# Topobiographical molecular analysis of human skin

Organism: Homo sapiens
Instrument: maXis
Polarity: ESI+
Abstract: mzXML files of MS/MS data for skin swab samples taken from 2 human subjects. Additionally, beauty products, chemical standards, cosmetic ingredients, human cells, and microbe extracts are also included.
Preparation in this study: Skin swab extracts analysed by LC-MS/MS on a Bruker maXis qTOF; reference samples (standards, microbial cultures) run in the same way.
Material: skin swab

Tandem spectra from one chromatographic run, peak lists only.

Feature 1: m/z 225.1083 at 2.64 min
82.979(108)
97.100(89)
97.991(97)
99.043(230)
101.058(93)
105.032(186)
109.065(104)
113.055(93)
125.064(111)
127.076(97)
127.109(215)
137.051(100)
141.095(89)
149.094(104)
151.111(160)
155.063(204)
166.088(93)
170.044(93)
180.119(93)
191.143(405)
195.066(115)
207.138(368)
209.080(149)
209.152(349)
216.102(212)
223.094(279)
223.128(123)
225.109(999)

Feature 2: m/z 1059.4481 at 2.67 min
195.102(47)
219.102(96)
249.111(999)
250.114(169)
251.126(72)
267.121(803)
268.126(127)
421.189(85)
429.172(44)

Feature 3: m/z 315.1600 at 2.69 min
103.053(76)
105.032(282)
108.018(105)
120.079(380)
123.045(87)
125.055(69)
149.059(999)
150.061(169)
151.038(606)
177.088(108)
181.049(90)
188.087(69)
189.089(69)
191.104(97)
211.077(200)
218.047(71)
225.086(111)
238.086(97)
241.083(97)
242.086(82)
249.117(121)
251.088(79)
279.138(219)
282.119(87)
295.074(76)
295.137(92)
313.094(76)
313.162(232)

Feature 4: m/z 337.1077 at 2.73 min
129.098(36)
130.069(36)
133.061(32)
139.053(38)
145.086(33)
151.041(38)
160.981(38)
166.087(35)
176.157(41)
180.004(41)
181.045(63)
183.120(35)
184.108(36)
197.114(36)
199.087(36)
213.125(35)
215.080(39)
228.100(47)
246.020(33)
249.111(33)
257.250(35)
266.081(41)
287.066(51)
312.664(36)
317.151(35)
318.075(36)
335.141(58)
337.103(999)

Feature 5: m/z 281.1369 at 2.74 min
99.043(49)
105.068(35)
123.044(76)
132.021(35)
139.036(121)
141.100(33)
150.100(35)
154.094(34)
165.087(217)
196.002(33)
196.136(34)
205.101(33)
205.121(42)
219.150(45)
219.220(38)
223.128(54)
225.109(53)
237.140(49)
247.132(42)
251.126(50)
255.130(34)
262.989(35)
263.122(38)
265.139(64)
265.186(35)
279.119(62)
279.174(42)
281.134(999)

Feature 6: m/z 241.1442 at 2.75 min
91.054(117)
95.094(72)
99.043(253)
103.054(97)
107.051(65)
109.067(124)
120.079(147)
121.081(139)
125.094(152)
129.050(94)
131.080(67)
149.025(97)
151.079(72)
161.097(164)
163.035(99)
163.073(85)
175.037(119)
179.106(171)
189.087(92)
189.125(75)
193.107(124)
207.064(999)
207.100(283)
208.069(104)
208.102(85)
225.113(119)
239.084(87)
239.125(112)

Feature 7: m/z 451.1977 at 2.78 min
119.048(131)
121.025(119)
123.041(122)
137.059(134)
147.044(287)
155.066(231)
167.071(331)
181.084(122)
193.084(150)
207.064(134)
211.075(122)
229.108(190)
233.066(109)
251.105(140)
265.076(106)
266.132(97)
271.097(103)
297.112(150)
301.107(147)
329.138(231)
330.134(103)
341.133(115)
347.146(999)
348.154(446)
359.143(100)
403.171(103)
421.182(437)
422.182(159)

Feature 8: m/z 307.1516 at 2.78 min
104.055(46)
108.955(40)
109.069(40)
109.100(48)
127.030(44)
141.088(40)
155.055(42)
163.111(75)
167.063(93)
169.058(42)
170.125(42)
181.046(40)
181.086(48)
185.075(40)
201.106(44)
233.115(44)
234.094(42)
239.078(44)
253.048(46)
259.058(40)
260.057(42)
263.144(44)
265.074(87)
276.123(42)
289.126(44)
291.193(65)
305.135(73)
307.150(999)

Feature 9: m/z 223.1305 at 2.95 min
98.974(64)
99.077(61)
105.066(61)
115.058(61)
119.085(61)
121.028(72)
123.117(66)
124.076(77)
137.093(74)
138.049(61)
139.006(69)
139.978(61)
141.074(80)
142.065(66)
149.044(66)
149.095(69)
149.129(88)
151.069(61)
152.077(69)
173.097(64)
180.084(61)
189.123(66)
198.107(66)
207.062(128)
207.139(114)
214.121(122)
219.084(167)
223.128(999)

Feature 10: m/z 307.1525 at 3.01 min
103.050(28)
105.070(30)
115.051(30)
119.083(26)
127.046(30)
129.064(26)
152.140(30)
157.094(29)
167.072(36)
179.077(26)
183.101(47)
188.033(31)
189.073(30)
192.070(30)
201.111(54)
205.064(30)
217.080(47)
219.017(37)
225.093(33)
227.177(28)
244.087(26)
247.069(29)
252.168(30)
269.164(31)
273.175(26)
299.137(31)
305.132(63)
307.150(999)

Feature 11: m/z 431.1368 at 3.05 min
105.072(97)
112.965(93)
126.981(113)
142.979(148)
152.963(90)
153.000(110)
159.062(90)
168.992(106)
174.986(122)
187.008(103)
191.112(87)
192.045(87)
215.039(90)
225.026(119)
225.149(187)
233.077(113)
242.090(90)
243.029(245)
261.039(467)
266.143(122)
267.153(87)
279.047(100)
357.133(103)
412.115(348)
413.121(377)
429.135(139)
429.201(142)
431.133(999)

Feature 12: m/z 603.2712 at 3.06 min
151.038(647)
161.059(382)
167.066(529)
181.049(999)
183.102(617)
185.077(632)
197.080(617)
209.076(896)
211.167(543)
235.102(397)
245.070(411)
255.087(925)
257.164(397)
265.114(764)
266.109(514)
294.180(426)
307.150(808)
323.142(470)
359.116(485)
365.135(778)
365.218(426)
414.170(441)
415.158(485)
417.133(838)
429.758(456)
544.859(411)
556.654(558)
601.201(676)

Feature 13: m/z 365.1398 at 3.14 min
91.055(52)
94.054(34)
109.066(34)
120.081(35)
142.010(30)
144.084(36)
150.064(38)
151.110(31)
165.055(30)
167.069(28)
167.112(32)
182.052(28)
193.190(28)
210.103(28)
224.080(28)
248.139(83)
249.141(28)
255.092(30)
258.131(28)
275.018(29)
297.109(30)
307.148(35)
309.197(31)
328.226(29)
349.205(40)
363.133(30)
363.176(66)
365.135(999)

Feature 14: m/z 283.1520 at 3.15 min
97.063(23)
97.104(25)
99.041(28)
105.037(23)
107.050(24)
109.100(43)
125.059(31)
135.112(34)
159.119(31)
161.059(42)
165.070(50)
165.126(38)
176.981(24)
181.126(29)
183.100(47)
191.105(33)
193.063(34)
209.057(42)
221.122(24)
225.090(24)
251.130(26)
253.083(370)
254.089(29)
265.140(29)
267.190(47)
269.133(48)
281.135(45)
283.150(999)

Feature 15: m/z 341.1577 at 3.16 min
94.043(62)
105.033(441)
163.075(999)
164.078(90)
181.052(101)
181.081(59)
184.103(65)
193.124(80)
195.088(65)
199.054(90)
217.082(65)
247.128(62)
248.064(65)
257.046(67)
259.080(62)
269.092(59)
288.168(59)
289.146(72)
302.203(67)
303.144(62)
304.190(62)
305.103(59)
307.153(114)
309.172(67)
324.102(72)
339.175(175)
339.214(83)
341.155(578)

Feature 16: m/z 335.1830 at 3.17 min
105.032(49)
106.071(53)
110.058(45)
123.062(45)
135.045(45)
147.075(47)
147.111(49)
149.060(130)
150.061(87)
151.074(55)
151.093(45)
168.075(57)
171.096(68)
179.040(51)
181.118(49)
207.051(60)
217.082(47)
226.150(53)
227.126(60)
240.100(49)
251.114(49)
263.089(49)
277.215(47)
297.159(53)
319.276(47)
333.130(57)
333.161(66)
335.182(999)

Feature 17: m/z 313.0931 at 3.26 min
105.032(222)
127.110(61)
128.063(70)
149.059(999)
150.069(72)
151.039(110)
151.110(77)
155.103(80)
177.090(126)
193.091(63)
204.876(72)
211.072(75)
220.077(68)
223.079(94)
235.071(77)
235.132(68)
245.045(82)
261.183(87)
275.199(84)
277.122(84)
279.140(112)
295.075(63)
295.145(72)
295.197(84)
297.149(84)
299.145(72)
311.149(108)
311.183(140)

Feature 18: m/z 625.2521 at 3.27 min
109.104(77)
129.102(125)
131.083(107)
135.079(147)
137.100(82)
151.036(95)
155.069(77)
181.047(999)
182.052(155)
193.129(82)
199.060(85)
199.106(115)
253.079(97)
265.140(395)
268.069(90)
283.152(90)
301.103(82)
306.156(75)
307.164(82)
309.170(100)
310.171(97)
325.090(77)
325.198(77)
337.192(80)
343.100(210)
344.107(102)
365.198(107)
384.989(85)

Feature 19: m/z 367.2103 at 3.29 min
163.076(42)
195.097(44)
251.126(163)
309.166(59)
365.134(999)
365.192(265)
365.228(74)
367.205(596)

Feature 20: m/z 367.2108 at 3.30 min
195.095(60)
223.127(53)
251.125(258)
265.137(57)
291.156(56)
293.131(50)
309.164(116)
365.136(999)
365.193(187)
367.207(705)

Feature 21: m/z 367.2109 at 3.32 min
251.123(347)
293.136(42)
309.165(246)
331.186(52)
349.202(43)
365.135(999)
365.190(192)
367.208(662)

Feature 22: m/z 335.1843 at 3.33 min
106.036(108)
107.083(142)
121.101(132)
131.087(108)
137.060(103)
142.096(118)
149.057(191)
150.062(201)
151.063(113)
175.066(108)
176.075(142)
176.971(127)
177.045(103)
201.123(113)
215.060(176)
222.081(162)
225.143(113)
232.127(137)
241.124(108)
242.128(113)
254.084(118)
259.128(108)
262.190(118)
282.112(137)
315.136(113)
333.166(122)
333.219(113)
335.180(999)

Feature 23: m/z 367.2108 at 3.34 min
185.113(47)
210.126(51)
233.112(55)
251.124(250)
252.129(47)
291.156(52)
293.134(62)
309.168(147)
332.194(49)
347.184(41)
349.196(44)
365.135(999)
365.193(153)
367.208(518)

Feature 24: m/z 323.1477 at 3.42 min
101.059(43)
107.081(43)
109.065(39)
109.097(39)
119.084(39)
141.017(41)
157.102(60)
167.081(41)
173.096(39)
181.049(41)
181.121(53)
183.096(41)
189.027(43)
189.127(41)
191.189(44)
203.105(48)
207.108(41)
207.154(48)
209.072(39)
212.058(53)
212.079(41)
213.105(44)
230.065(39)
255.086(51)
307.156(43)
321.111(44)
321.167(161)
323.145(999)

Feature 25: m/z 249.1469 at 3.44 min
91.055(40)
99.042(46)
127.075(48)
127.991(46)
131.048(46)
139.071(46)
148.017(50)
153.051(40)
181.111(36)
189.089(82)
191.068(48)
201.129(50)
205.047(48)
205.124(48)
215.141(44)
221.029(31)
222.060(44)
228.996(44)
231.133(78)
232.081(46)
232.124(48)
233.121(44)
233.179(48)
237.102(46)
244.056(40)
247.075(42)
247.130(40)
249.145(999)

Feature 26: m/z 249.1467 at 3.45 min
99.039(42)
107.083(50)
122.102(48)
123.042(42)
129.031(38)
129.066(42)
141.100(48)
146.033(64)
155.060(46)
157.104(44)
161.099(40)
171.067(40)
171.096(50)
173.096(50)
173.131(46)
177.066(50)
189.048(52)
191.098(70)
206.082(46)
207.096(46)
217.046(60)
221.116(54)
228.079(52)
231.069(40)
232.093(40)
232.172(42)
247.153(58)
249.145(999)

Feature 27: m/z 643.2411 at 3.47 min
109.064(71)
133.053(53)
147.078(68)
151.038(999)
152.038(101)
167.073(66)
169.047(148)
171.119(61)
195.096(68)
196.100(50)
249.110(68)
273.141(50)
283.081(211)
294.098(65)
295.079(86)
313.091(405)
321.183(66)
323.140(56)
331.148(120)
346.719(56)
365.135(101)
411.847(61)
416.727(53)
417.148(111)
421.155(53)
587.065(51)
641.400(53)
643.237(86)

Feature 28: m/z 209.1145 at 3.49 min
99.041(55)
105.033(267)
107.084(135)
109.065(53)
110.064(55)
121.061(99)
127.077(60)
130.028(51)
133.104(91)
135.080(93)
140.112(51)
141.975(53)
149.059(999)
149.127(122)
153.090(69)
161.095(57)
165.124(60)
165.154(55)
173.129(91)
179.080(51)
181.089(93)
188.095(51)
189.125(53)
193.081(64)
193.117(53)
193.162(57)
207.063(77)
209.116(248)

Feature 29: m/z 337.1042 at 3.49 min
106.075(47)
116.011(58)
127.035(52)
130.071(52)
133.100(41)
147.109(52)
149.093(41)
151.073(43)
155.070(45)
170.060(41)
179.061(43)
185.136(50)
207.096(39)
213.869(56)
229.150(47)
243.088(41)
249.148(45)
250.153(60)
254.160(50)
260.173(64)
266.902(41)
293.093(52)
305.113(41)
305.144(47)
309.134(41)
335.141(68)
335.180(266)
337.101(999)

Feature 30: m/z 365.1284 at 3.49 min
98.096(293)
99.044(282)
105.034(261)
107.085(272)
117.072(250)
119.088(261)
141.159(250)
147.114(261)
154.084(304)
155.102(272)
171.054(250)
179.068(250)
181.084(282)
185.113(261)
191.024(272)
215.080(261)
221.116(272)
223.091(261)
235.123(261)
237.142(272)
245.129(250)
251.129(315)
254.061(261)
309.159(261)
313.189(315)
317.102(272)
347.181(413)
363.173(999)

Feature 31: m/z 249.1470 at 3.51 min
97.987(38)
106.978(35)
123.080(35)
125.064(42)
128.068(36)
142.055(35)
149.133(47)
151.981(36)
161.033(38)
164.055(36)
169.110(35)
171.047(38)
173.125(38)
175.087(40)
179.082(50)
179.106(38)
189.092(35)
202.137(43)
207.105(66)
211.061(36)
215.092(38)
217.120(40)
219.134(35)
229.071(36)
237.118(38)
247.089(111)
247.130(111)
249.145(999)

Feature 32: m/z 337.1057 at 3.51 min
129.064(28)
133.102(29)
137.096(28)
143.084(25)
147.102(28)
156.112(30)
163.040(25)
164.052(32)
168.106(28)
169.120(26)
193.120(29)
197.081(28)
198.084(26)
215.138(34)
220.071(34)
227.099(26)
231.010(28)
285.132(28)
295.091(30)
299.183(35)
301.193(30)
301.218(34)
303.178(29)
303.206(41)
320.184(28)
335.147(63)
335.180(367)
337.103(999)

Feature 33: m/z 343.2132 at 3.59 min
99.043(67)
105.032(532)
106.038(107)
107.085(62)
117.058(62)
125.093(72)
133.067(75)
137.058(142)
145.074(70)
155.104(127)
163.074(999)
164.076(124)
178.073(65)
181.050(124)
185.086(75)
194.072(107)
202.094(67)
203.105(87)
209.121(97)
233.154(92)
249.085(72)
249.184(77)
257.186(65)
273.187(82)
287.162(75)
291.190(70)
307.185(114)
309.210(82)

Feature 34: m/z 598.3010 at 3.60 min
95.085(31)
104.109(29)
107.049(30)
124.999(138)
155.085(30)
163.078(30)
181.102(30)
184.071(612)
185.072(64)
191.065(39)
195.107(31)
211.097(30)
225.155(31)
253.086(34)
283.160(36)
291.162(30)
333.161(31)
373.125(41)
447.116(33)
455.161(31)
467.944(31)
482.288(33)
486.278(30)
488.104(33)
562.193(30)
595.336(82)
596.346(67)
598.297(999)

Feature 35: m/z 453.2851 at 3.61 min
112.086(49)
131.050(53)
141.112(95)
163.040(57)
175.016(53)
181.054(55)
181.083(53)
193.118(49)
204.029(55)
209.114(95)
217.044(49)
222.052(64)
227.131(86)
254.093(49)
279.164(53)
318.221(51)
333.221(49)
335.146(108)
363.112(62)
365.184(57)
373.079(49)
406.274(57)
415.231(49)
417.265(53)
421.216(57)
433.251(77)
451.262(507)
453.279(999)

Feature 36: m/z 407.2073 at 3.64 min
108.089(320)
132.092(371)
152.062(512)
189.092(371)
203.093(295)
223.104(333)
227.128(448)
228.100(295)
245.139(692)
249.111(307)
251.124(576)
252.126(295)
271.216(307)
280.098(307)
298.066(359)
300.115(307)
307.123(384)
326.215(295)
332.160(359)
353.157(371)
371.201(435)
373.121(295)
373.192(320)
373.226(307)
375.193(295)
404.266(359)
405.186(999)
405.224(333)

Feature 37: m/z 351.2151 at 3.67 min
105.070(41)
116.037(20)
119.083(19)
129.089(20)
131.091(19)
137.092(30)
166.096(18)
179.072(27)
189.122(28)
191.102(19)
201.106(19)
203.139(21)
207.102(28)
218.099(21)
261.119(20)
267.204(19)
273.180(19)
274.081(19)
275.196(20)
282.102(19)
293.134(19)
317.163(25)
325.096(19)
333.197(19)
335.224(37)
349.164(78)
349.196(164)
351.212(999)

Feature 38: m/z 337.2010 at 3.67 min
105.035(71)
117.054(81)
149.098(71)
151.058(75)
157.110(75)
158.088(88)
161.099(81)
165.067(71)
172.044(85)
172.067(81)
175.074(71)
176.070(78)
181.117(71)
183.101(132)
192.103(71)
193.137(78)
198.188(85)
209.156(78)
232.090(88)
251.098(78)
267.119(75)
295.079(112)
301.173(95)
305.102(85)
307.092(98)
335.181(498)
335.223(91)
337.198(999)

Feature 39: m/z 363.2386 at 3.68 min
105.032(380)
106.036(262)
117.071(301)
125.092(206)
135.079(198)
155.106(491)
163.074(587)
164.076(412)
185.117(309)
195.095(626)
197.118(198)
201.101(198)
203.126(357)
217.145(531)
243.099(301)
243.138(230)
253.178(206)
262.116(222)
278.145(349)
285.187(198)
289.175(270)
291.193(222)
321.143(206)
326.201(222)
327.215(682)
327.250(198)
345.227(999)
361.197(460)

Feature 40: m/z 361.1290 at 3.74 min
105.031(475)
115.054(78)
118.039(72)
147.116(87)
148.007(72)
148.068(81)
151.092(81)
155.107(75)
163.074(999)
164.078(238)
167.104(84)
179.069(78)
183.092(72)
221.060(90)
235.092(84)
264.129(75)
301.108(75)
307.188(99)
309.207(78)
310.120(75)
311.873(81)
329.100(280)
330.107(274)
341.189(84)
343.064(75)
344.214(87)
359.143(84)
359.213(117)

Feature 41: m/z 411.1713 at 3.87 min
105.032(586)
106.074(414)
107.083(999)
137.090(448)
149.096(431)
161.064(534)
177.132(500)
183.109(500)
217.086(999)
217.139(448)
226.106(448)
237.093(431)
237.143(431)
245.136(534)
251.180(465)
253.108(465)
291.110(637)
299.193(431)
301.136(431)
351.141(569)
359.250(500)
373.223(775)
374.217(569)
377.236(448)
391.163(551)
393.247(689)
409.176(482)
409.256(586)

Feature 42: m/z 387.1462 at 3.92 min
111.079(115)
131.046(173)
145.066(115)
145.097(115)
177.056(119)
190.079(127)
191.069(255)
193.072(127)
205.086(111)
207.084(123)
209.116(177)
221.060(181)
223.072(181)
225.107(107)
255.114(123)
277.215(136)
281.111(107)
310.081(107)
313.205(115)
333.184(107)
351.217(259)
351.257(140)
353.196(148)
353.233(132)
369.186(127)
369.259(164)
385.237(164)
387.142(999)

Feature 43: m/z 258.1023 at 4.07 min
105.033(146)
117.090(192)
163.075(999)
164.078(158)
179.000(47)
197.082(92)
239.127(749)
240.130(155)
258.100(709)

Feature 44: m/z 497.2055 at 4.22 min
259.093(999)
260.096(169)
261.108(539)
262.114(46)

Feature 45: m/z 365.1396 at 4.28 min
97.065(41)
99.083(29)
105.029(25)
107.050(26)
123.042(26)
124.045(25)
139.071(35)
151.112(39)
153.172(25)
155.107(25)
167.068(49)
168.105(45)
179.000(26)
181.124(26)
193.118(26)
203.133(27)
207.096(26)
214.107(25)
268.160(25)
277.214(31)
278.145(29)
286.130(27)
291.024(27)
317.151(26)
331.218(27)
331.244(25)
342.170(25)
365.135(999)

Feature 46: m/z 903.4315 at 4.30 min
105.070(47)
115.052(44)
128.062(45)
133.101(45)
187.108(47)
193.117(53)
203.106(46)
205.119(63)
209.049(53)
225.125(41)
227.058(303)
245.069(235)
245.137(85)
246.074(55)
263.079(214)
275.156(40)
283.084(183)
301.093(404)
302.097(79)
319.107(117)
415.171(40)
433.247(43)
455.223(40)
470.277(54)
471.189(999)
472.194(238)
475.182(53)
903.424(148)

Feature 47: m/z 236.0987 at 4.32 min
96.090(52)
105.031(227)
105.070(55)
107.085(60)
115.075(142)
117.090(55)
136.042(50)
142.074(42)
153.017(67)
162.993(55)
163.074(999)
166.006(50)
177.084(87)
178.091(60)
181.054(52)
203.175(47)
205.078(75)
213.125(60)
217.113(45)
218.117(57)
225.087(47)
227.119(55)
234.082(150)
236.098(47)

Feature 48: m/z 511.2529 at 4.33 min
118.076(98)
142.074(98)
167.104(169)
173.096(101)
181.048(124)
183.065(161)
183.101(94)
201.078(131)
203.124(94)
203.175(143)
211.130(116)
219.088(218)
237.096(353)
271.065(98)
291.187(120)
311.115(98)
312.723(109)
327.181(173)
345.193(146)
357.237(105)
360.159(101)
363.204(312)
369.153(131)
386.215(128)
477.287(116)
489.306(105)
509.267(131)
511.247(999)

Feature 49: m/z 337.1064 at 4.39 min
98.984(47)
99.049(47)
105.031(39)
109.059(43)
113.092(47)
121.030(49)
123.119(47)
127.077(56)
130.094(54)
133.100(43)
139.111(49)
149.093(49)
151.144(41)
153.069(47)
153.096(43)
154.096(43)
155.001(41)
158.083(45)
165.124(93)
178.089(47)
179.109(47)
183.138(45)
187.145(47)
260.169(41)
311.045(41)
335.141(41)
335.184(126)
337.103(999)

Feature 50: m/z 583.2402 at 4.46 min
117.031(57)
124.080(49)
133.086(66)
137.955(49)
143.084(80)
146.076(45)
155.084(63)
157.098(71)
159.119(70)
160.121(45)
168.108(50)
175.080(50)
177.110(68)
190.110(47)
191.029(45)
202.125(54)
209.052(47)
212.125(70)
261.142(66)
267.152(59)
268.150(45)
333.208(47)
363.173(49)
430.438(47)
523.205(89)
580.344(82)
581.361(61)
583.235(999)

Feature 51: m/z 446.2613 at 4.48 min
145.066(471)
147.048(224)
148.046(119)
171.101(122)
185.112(164)
189.091(280)
191.071(125)
209.113(143)
213.112(128)
217.143(113)
227.124(385)
233.121(322)
234.119(107)
241.143(271)
242.142(316)
245.136(394)
253.142(143)
259.153(236)
260.154(116)
261.108(250)
262.112(125)
277.141(134)
321.172(999)
322.172(367)
393.261(104)
411.234(489)
412.268(107)
429.245(623)
